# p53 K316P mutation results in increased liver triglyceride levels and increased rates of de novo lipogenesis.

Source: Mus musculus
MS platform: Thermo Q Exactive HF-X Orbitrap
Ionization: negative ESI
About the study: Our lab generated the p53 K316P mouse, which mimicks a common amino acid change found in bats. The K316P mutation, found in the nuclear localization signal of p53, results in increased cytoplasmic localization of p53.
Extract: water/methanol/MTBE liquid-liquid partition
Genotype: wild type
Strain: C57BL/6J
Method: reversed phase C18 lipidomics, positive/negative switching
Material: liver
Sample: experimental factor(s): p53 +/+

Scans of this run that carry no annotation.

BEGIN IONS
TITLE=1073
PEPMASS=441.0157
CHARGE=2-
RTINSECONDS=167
55.9761 5
60.8127 12
88.2407 5
102.3254 5
114.8923 7
116.8337 6
149.8819 7
169.3736 7
169.3922 6
200.6696 6
215.6746 40
252.6346 6
281.5748 7
321.6490 6
441.0165 100
END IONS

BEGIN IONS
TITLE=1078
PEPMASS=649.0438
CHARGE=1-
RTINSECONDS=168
55.0678 13
94.0716 14
179.8550 12
218.9461 23
331.0365 12
405.9687 13
435.0235 31
593.6713 12
618.9794 13
649.0453 100
END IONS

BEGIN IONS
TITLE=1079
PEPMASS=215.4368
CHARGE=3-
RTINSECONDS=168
52.9149 15
57.5059 18
70.0709 14
73.8707 14
80.9730 13
110.6404 14
122.8930 56
125.8724 100
128.9949 17
129.7486 15
141.7419 18
153.2153 15
157.8615 33
166.9915 36
186.8968 94
194.9872 51
206.7432 14
218.9346 35
226.1237 16
237.6555 14
END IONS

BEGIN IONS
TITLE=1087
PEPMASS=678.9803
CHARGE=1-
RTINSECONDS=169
50.0580 17
166.9915 100
181.1982 19
217.1605 80
314.9884 25
368.1337 22
437.9572 18
651.5490 20
END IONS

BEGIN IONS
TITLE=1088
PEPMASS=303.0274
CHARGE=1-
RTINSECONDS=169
60.8936 25
148.1862 10
165.0064 11
215.1335 63
215.1587 22
216.9898 30
257.0212 100
262.9922 12
282.9814 37
END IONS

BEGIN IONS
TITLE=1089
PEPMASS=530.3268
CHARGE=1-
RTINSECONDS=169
60.8925 11
89.0762 7
179.1671 8
215.1209 19
215.1462 29
240.8664 7
305.2491 100
END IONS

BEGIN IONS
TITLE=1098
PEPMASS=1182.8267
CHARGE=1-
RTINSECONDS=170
120.1577 44
144.8988 40
218.9539 100
243.0090 39
949.8815 52
END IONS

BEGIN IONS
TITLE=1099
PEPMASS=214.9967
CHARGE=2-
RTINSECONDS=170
57.1413 16
60.6363 26
81.9121 15
122.8931 100
125.8724 55
128.9952 17
160.3218 17
166.9929 36
168.8864 19
186.8970 82
194.9870 70
195.0056 21
210.4709 15
218.9382 22
218.9591 32
END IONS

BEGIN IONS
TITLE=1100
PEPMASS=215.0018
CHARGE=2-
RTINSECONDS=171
55.8626 12
60.6344 14
61.9873 12
63.9837 13
82.7511 11
85.9542 13
122.8932 100
125.8724 54
128.9950 20
157.8628 17
162.8229 13
166.9922 27
168.8865 15
186.8979 85
194.9871 50
218.9378 29
END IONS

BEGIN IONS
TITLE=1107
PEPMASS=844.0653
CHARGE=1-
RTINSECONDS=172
60.9866 100
290.9414 53
297.7687 62
358.2885 68
725.3460 63
END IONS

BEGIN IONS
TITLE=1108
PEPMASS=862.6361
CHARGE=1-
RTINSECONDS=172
60.9422 26
169.0673 11
190.1254 12
213.0140 18
214.9438 100
376.2199 13
389.2615 14
661.8982 11
END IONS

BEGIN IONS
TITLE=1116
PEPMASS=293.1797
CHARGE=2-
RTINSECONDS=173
60.7085 2
60.7115 1
61.9808 1
79.6706 1
93.5106 1
96.9590 53
144.1059 1
217.0512 5
229.0287 3
242.9860 2
252.9903 2
272.9982 2
293.1795 100
END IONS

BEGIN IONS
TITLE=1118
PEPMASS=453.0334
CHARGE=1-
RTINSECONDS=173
56.9993 9
57.9389 9
69.9883 10
143.0102 20
155.1670 11
213.0143 48
264.1215 10
276.2557 9
386.7268 11
412.3128 12
453.0341 100
END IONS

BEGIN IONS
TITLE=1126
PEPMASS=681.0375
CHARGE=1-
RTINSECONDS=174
60.9830 100
60.9860 63
164.8584 53
302.2377 97
484.2483 52
681.0402 81
END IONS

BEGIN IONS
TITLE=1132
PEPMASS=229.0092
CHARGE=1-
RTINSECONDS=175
229.0092 100
END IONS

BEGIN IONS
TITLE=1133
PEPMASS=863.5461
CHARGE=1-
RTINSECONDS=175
68.9693 54
213.0138 100
256.7984 56
302.1911 82
468.5461 64
537.5297 53
584.8724 58
END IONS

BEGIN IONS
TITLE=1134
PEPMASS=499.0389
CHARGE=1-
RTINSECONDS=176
92.0452 18
171.1979 23
453.0334 100
END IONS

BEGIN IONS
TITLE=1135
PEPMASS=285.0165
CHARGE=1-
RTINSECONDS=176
60.9899 14
214.8051 79
244.9843 13
257.0215 100
257.0503 12
264.9888 17
END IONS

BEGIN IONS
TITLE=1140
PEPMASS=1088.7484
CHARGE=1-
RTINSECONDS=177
102.9485 10
155.0821 20
180.8385 12
197.1292 26
214.9105 100
302.2357 17
765.9371 12
1088.7513 21
END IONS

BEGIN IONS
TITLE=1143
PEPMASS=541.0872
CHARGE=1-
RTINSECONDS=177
60.9013 34
60.9044 19
88.1163 15
213.0139 93
215.0780 75
215.1028 46
223.7861 15
255.2327 98
256.2345 29
278.9735 17
293.8825 21
302.1968 34
344.3747 17
497.0945 100
END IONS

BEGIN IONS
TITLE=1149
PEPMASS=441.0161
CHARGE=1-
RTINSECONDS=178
55.3736 6
60.6216 6
60.8492 11
61.8390 6
66.2028 5
75.3467 6
81.8579 6
96.9590 12
215.4161 48
441.0158 100
END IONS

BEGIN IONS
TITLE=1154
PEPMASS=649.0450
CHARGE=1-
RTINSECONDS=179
60.9845 39
83.9126 20
118.0377 16
148.1282 18
286.1673 17
302.1887 16
435.0243 28
649.0435 100
END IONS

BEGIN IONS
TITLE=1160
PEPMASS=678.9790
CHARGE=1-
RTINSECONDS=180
92.9431 14
102.9259 18
107.9746 18
166.9918 100
208.1588 15
217.1470 30
217.1710 41
265.8977 16
302.1883 16
314.9856 17
END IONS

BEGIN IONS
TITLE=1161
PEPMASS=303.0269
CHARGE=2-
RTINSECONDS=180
55.7663 13
60.7037 16
75.2688 12
84.1428 11
93.6982 12
98.8647 13
99.0376 14
106.5450 15
181.3317 14
216.9886 18
217.1480 51
257.0217 100
282.9792 20
309.4111 14
END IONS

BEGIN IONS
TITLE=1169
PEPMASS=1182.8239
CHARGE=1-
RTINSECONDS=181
460.8640 75
554.5745 80
626.4193 75
896.9993 85
963.9445 100
END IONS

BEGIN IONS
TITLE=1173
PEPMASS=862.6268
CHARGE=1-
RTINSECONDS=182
60.9846 100
72.9667 29
90.0519 31
213.0135 45
600.4856 39
703.4980 43
END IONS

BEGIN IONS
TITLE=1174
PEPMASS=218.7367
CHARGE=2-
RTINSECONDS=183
56.4068 13
56.5036 14
60.9404 13
60.9436 25
97.3093 12
116.1380 11
132.9893 15
156.7795 13
166.2891 12
170.9870 27
178.9917 21
184.3615 11
198.9819 46
199.0001 28
214.9411 100
END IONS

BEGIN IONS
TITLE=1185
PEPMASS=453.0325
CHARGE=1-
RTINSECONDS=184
59.9719 11
60.9299 17
88.9257 9
143.0101 22
199.1993 11
213.0139 49
214.9842 68
302.2375 12
324.7884 11
371.3869 11
379.3546 12
453.0339 100
END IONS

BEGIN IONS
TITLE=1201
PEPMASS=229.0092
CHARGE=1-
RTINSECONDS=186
229.0092 100
END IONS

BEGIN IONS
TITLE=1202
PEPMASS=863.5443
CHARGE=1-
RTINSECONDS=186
60.9840 100
199.9966 39
213.0147 98
334.6666 44
347.0089 45
END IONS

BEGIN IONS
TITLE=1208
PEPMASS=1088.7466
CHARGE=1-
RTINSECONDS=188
155.0826 31
197.1297 47
215.0826 34
215.1078 100
302.1915 38
408.6578 18
535.3307 20
END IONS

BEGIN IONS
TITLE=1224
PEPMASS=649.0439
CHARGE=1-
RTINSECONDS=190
60.9829 14
60.9860 27
167.2154 13
238.9449 11
277.1399 15
351.3841 15
435.0212 23
649.0437 100
END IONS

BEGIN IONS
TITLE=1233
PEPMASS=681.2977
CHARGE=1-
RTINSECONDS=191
60.9846 100
77.9622 37
78.9580 73
104.0920 38
108.0281 41
213.0132 60
461.1971 44
542.4442 45
END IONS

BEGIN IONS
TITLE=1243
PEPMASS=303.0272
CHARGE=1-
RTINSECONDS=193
127.9059 11
216.9884 33
217.1496 57
254.9856 16
257.0217 100
258.0212 19
259.8824 17
262.9948 16
282.9775 25
285.1675 12
END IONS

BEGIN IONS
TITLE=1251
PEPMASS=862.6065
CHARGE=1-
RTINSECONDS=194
60.9442 22
213.0141 21
214.9482 100
452.7417 16
464.3887 12
END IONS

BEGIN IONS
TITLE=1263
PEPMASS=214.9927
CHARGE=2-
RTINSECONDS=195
65.9605 13
86.8327 15
103.5884 13
112.9854 17
125.8724 17
128.9949 15
166.9922 51
186.8975 19
194.9873 75
195.0055 20
214.9916 100
218.9486 38
END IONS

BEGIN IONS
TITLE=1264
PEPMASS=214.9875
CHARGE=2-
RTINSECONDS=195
60.6348 22
61.2543 14
111.9368 14
116.9953 17
120.8922 14
122.8935 29
125.8726 31
128.9952 31
157.8634 14
164.9959 14
166.9926 46
194.9875 100
195.0063 27
218.9314 33
END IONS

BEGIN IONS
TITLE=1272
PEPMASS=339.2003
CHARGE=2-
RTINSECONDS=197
54.6971 2
60.9358 6
82.1700 2
84.2005 2
141.8826 2
183.0112 10
214.9655 20
239.1647 3
278.9846 3
290.9852 4
298.9929 3
302.1801 3
318.9804 4
339.2000 100
END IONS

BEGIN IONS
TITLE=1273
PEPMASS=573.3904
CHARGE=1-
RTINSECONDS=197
60.9892 35
117.8856 16
271.0635 18
288.2922 100
412.4563 19
432.7879 19
550.1368 16
END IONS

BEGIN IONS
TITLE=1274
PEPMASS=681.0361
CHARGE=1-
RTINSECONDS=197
60.9881 50
60.9913 76
78.9580 100
83.9764 33
356.2132 35
438.1264 40
471.1765 41
622.4146 37
681.0317 71
END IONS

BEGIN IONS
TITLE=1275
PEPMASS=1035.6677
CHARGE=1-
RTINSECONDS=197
111.8870 22
215.0824 100
215.1089 60
255.2343 57
302.2321 30
312.2304 21
384.0103 22
406.3889 24
427.4973 21
480.3127 26
616.7047 25
869.5002 23
END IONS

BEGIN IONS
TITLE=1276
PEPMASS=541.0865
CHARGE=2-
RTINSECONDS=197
78.9580 7
168.0429 3
213.0140 2
215.0959 3
224.0692 10
255.2329 100
256.2364 20
480.3101 13
481.3145 5
497.0949 3
END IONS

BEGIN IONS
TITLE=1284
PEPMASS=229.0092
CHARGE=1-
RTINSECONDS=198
229.0092 100
END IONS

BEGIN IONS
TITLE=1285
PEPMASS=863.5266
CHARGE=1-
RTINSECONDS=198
197.0702 15
213.0148 24
215.2315 100
228.7891 17
318.1412 15
END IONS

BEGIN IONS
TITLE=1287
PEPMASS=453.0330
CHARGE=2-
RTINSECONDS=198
55.0449 10
60.9742 21
62.0768 9
79.9368 10
143.0105 32
157.1573 10
157.6532 10
213.0137 51
214.8564 95
302.1915 22
321.4449 10
350.8455 10
355.8327 11
398.8856 11
453.0357 100
END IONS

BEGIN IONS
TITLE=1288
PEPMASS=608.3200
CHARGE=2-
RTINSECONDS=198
50.2078 18
52.7994 18
53.9340 19
60.9703 40
75.9800 20
81.3339 18
116.5938 21
214.8332 100
214.8603 83
255.2364 19
529.7822 21
END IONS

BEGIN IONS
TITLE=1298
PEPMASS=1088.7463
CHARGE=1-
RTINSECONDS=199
143.1176 74
144.1027 46
155.0815 68
186.1249 61
190.1221 44
197.1286 100
226.1185 57
314.1229 45
550.6522 44
648.9407 48
1088.7362 52
END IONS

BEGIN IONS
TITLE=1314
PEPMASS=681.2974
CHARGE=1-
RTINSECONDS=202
60.9866 29
60.9896 38
77.1092 20
78.9578 100
103.0901 22
164.8077 19
173.8679 19
224.2546 22
653.3004 24
END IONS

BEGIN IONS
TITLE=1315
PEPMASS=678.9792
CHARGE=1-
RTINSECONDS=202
147.0554 16
166.9917 100
198.8434 17
353.1022 16
362.9194 18
493.0788 17
678.9832 27
END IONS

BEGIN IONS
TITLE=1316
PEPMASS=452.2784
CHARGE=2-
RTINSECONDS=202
59.1593 4
60.9873 7
65.4347 4
74.8290 4
78.9580 5
141.9349 3
143.0110 4
168.8986 3
196.0376 10
206.0842 4
213.0142 11
224.4439 4
255.2328 100
370.0307 4
428.3095 3
END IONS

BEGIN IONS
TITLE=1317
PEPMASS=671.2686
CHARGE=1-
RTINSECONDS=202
111.9022 94
114.8759 83
146.9163 80
337.7861 93
437.7336 93
654.3195 100
657.5693 99
662.3412 100
END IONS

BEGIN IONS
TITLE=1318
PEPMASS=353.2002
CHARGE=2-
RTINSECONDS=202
58.6241 4
60.7435 5
61.5084 4
86.6488 4
91.2460 4
96.9588 34
106.4671 4
107.4604 3
124.0142 4
216.4897 20
266.9870 6
332.9986 5
353.2006 100
END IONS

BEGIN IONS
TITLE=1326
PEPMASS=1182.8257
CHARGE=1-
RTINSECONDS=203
217.9052 100
260.7133 37
422.4774 41
475.0993 43
825.1820 41
845.4702 42
END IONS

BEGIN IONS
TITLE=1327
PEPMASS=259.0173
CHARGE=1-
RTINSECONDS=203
102.9479 1
143.0105 10
163.0169 2
174.9975 1
189.0152 1
190.9921 2
192.9892 2
211.0164 3
213.0140 29
214.0173 1
217.9423 2
217.9666 1
218.9865 1
230.9853 1
231.0241 1
239.0128 8
257.0045 1
259.0174 100
END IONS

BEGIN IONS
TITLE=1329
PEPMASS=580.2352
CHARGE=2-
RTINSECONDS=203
51.2310 10
51.8696 11
60.9896 23
61.0127 13
78.9578 100
107.6758 10
154.9516 11
169.6570 10
210.0543 32
224.0695 47
239.3255 11
255.2318 24
260.2361 12
267.9669 11
269.8656 11
302.1887 25
367.0381 13
478.2067 12
496.0573 13
536.2468 19
END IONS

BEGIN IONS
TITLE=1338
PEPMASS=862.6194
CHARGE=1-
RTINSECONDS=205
60.9430 51
162.1735 24
214.9277 97
214.9540 100
END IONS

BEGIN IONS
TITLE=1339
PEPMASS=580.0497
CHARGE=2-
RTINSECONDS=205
60.9409 13
62.2093 7
78.9579 55
90.1229 7
96.4777 6
105.4776 6
118.0316 6
210.0533 12
214.9228 36
214.9478 16
224.0690 23
224.1286 6
229.1059 7
247.8937 6
255.2329 12
536.2430 19
580.0508 100
END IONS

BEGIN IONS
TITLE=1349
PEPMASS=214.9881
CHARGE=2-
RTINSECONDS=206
60.6366 15
62.6373 10
85.8548 10
111.4852 12
112.9855 11
116.9948 18
120.8916 15
121.7329 10
127.3653 9
128.9955 15
133.2576 11
142.9117 10
147.0049 11
166.9919 55
179.9633 10
181.4119 11
185.0697 11
192.3446 10
194.9871 70
195.0053 19
214.9919 100
218.9500 29
END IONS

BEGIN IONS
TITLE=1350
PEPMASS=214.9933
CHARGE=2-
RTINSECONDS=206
52.2646 8
54.9517 9
55.9030 9
56.5782 9
57.6112 9
60.7111 21
62.5369 9
116.9944 13
128.9948 11
166.9927 40
167.0090 9
194.9879 80
195.0058 19
214.9913 100
217.0487 37
END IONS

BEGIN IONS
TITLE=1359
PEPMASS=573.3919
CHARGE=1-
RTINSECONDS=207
60.9914 7
78.9577 5
224.0687 8
277.1419 5
288.2931 100
302.1859 6
513.3707 21
534.5459 4
END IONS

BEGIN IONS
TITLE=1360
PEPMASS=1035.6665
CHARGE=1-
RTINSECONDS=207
164.9945 15
218.9406 31
255.2331 100
480.3077 24
755.2720 17
917.1613 15
921.5024 16
END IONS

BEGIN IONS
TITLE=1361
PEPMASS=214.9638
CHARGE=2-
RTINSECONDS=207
55.1001 17
59.2313 12
60.7335 20
74.8511 13
128.9958 21
166.9923 55
194.9872 100
195.0068 31
216.6694 66
END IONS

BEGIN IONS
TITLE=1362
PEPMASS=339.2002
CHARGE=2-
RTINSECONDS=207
54.2531 2
54.4011 2
60.6380 3
71.9227 2
79.1075 2
81.3089 2
146.9382 3
150.3634 2
183.0115 9
218.9460 5
248.9989 2
278.9853 5
290.9866 5
298.9958 3
318.9825 6
339.2005 100
END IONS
